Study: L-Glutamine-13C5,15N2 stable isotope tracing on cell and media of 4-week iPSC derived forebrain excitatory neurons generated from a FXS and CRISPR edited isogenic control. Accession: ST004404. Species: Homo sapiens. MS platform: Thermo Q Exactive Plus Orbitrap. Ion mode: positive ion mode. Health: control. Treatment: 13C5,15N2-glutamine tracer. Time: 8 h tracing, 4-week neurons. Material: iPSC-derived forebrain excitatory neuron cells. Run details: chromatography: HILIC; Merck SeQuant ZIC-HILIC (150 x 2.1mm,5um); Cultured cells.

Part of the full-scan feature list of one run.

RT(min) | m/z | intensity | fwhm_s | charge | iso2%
2.56 | 161.082 | 5.9e4 | 26 | - | -
2.59 | 146.980 | 3.0e5 | 7 | - | -
2.59 | 142.061 | 8.4e4 | 33 | - | -
2.59 | 281.107 | 6.7e4 | 20 | - | -
2.59 | 146.118 | 6.0e4 | 49 | - | -
2.59 | 167.118 | 4.4e4 | 37 | - | -
2.61 | 400.101 | 6.5e5 | 45 | - | -
2.61 | 144.048 | 1.2e5 | 14 | - | -
2.61 | 189.114 | 6.1e4 | 78 | - | -
2.61 | 159.157 | 5.2e4 | 42 | - | -
2.61 | 83.050 | 4.7e4 | 13 | - | -
2.61 | 129.055 | 4.3e4 | 13 | - | -
2.64 | 188.128 | 2.6e5 | 45 | - | -
2.64 | 210.076 | 1.3e5 | 22 | - | -
2.64 | 328.296 | 6.1e4 | 43 | - | -
2.64 | 173.071 | 5.0e4 | 26 | - | -
2.64 | 95.024 | 4.2e4 | 20 | - | -
2.66 | 198.053 | 9.9e4 | 14 | - | -
2.66 | 272.186 | 8.5e4 | 17 | - | -
2.66 | 132.081 | 6.9e4 | 19 | - | -
2.66 | 178.086 | 6.6e4 | 20 | - | -
2.66 | 226.084 | 4.7e4 | 9 | - | -
2.66 | 127.039 | 4.5e4 | 12 | - | -
2.66 | 111.067 | 3.8e4 | 12 | - | -
2.68 | 222.053 | 1.3e5 | 14 | - | -
2.68 | 122.060 | 9.8e4 | 20 | - | -
2.68 | 401.105 | 9.6e4 | 40 | - | -
2.68 | 749.241 | 6.6e4 | 33 | - | -
2.68 | 212.033 | 4.8e4 | 19 | - | -
2.68 | 259.190 | 4.4e4 | 36 | - | -
2.71 | 181.026 | 3.5e5 | 16 | - | -
2.71 | 194.081 | 2.6e5 | 30 | - | -
2.71 | 249.135 | 6.2e4 | 33 | - | -
2.71 | 206.067 | 5.9e4 | 35 | - | -
2.71 | 89.055 | 5.1e4 | 22 | - | -
2.71 | 159.149 | 4.5e4 | 9 | - | -
2.71 | 97.992 | 3.7e4 | 13 | - | -
2.73 | 255.145 | 3.3e5 | 19 | - | -
2.73 | 559.134 | 2.7e5 | 37 | 1 | -
2.73 | 207.107 | 1.7e5 | 37 | - | -
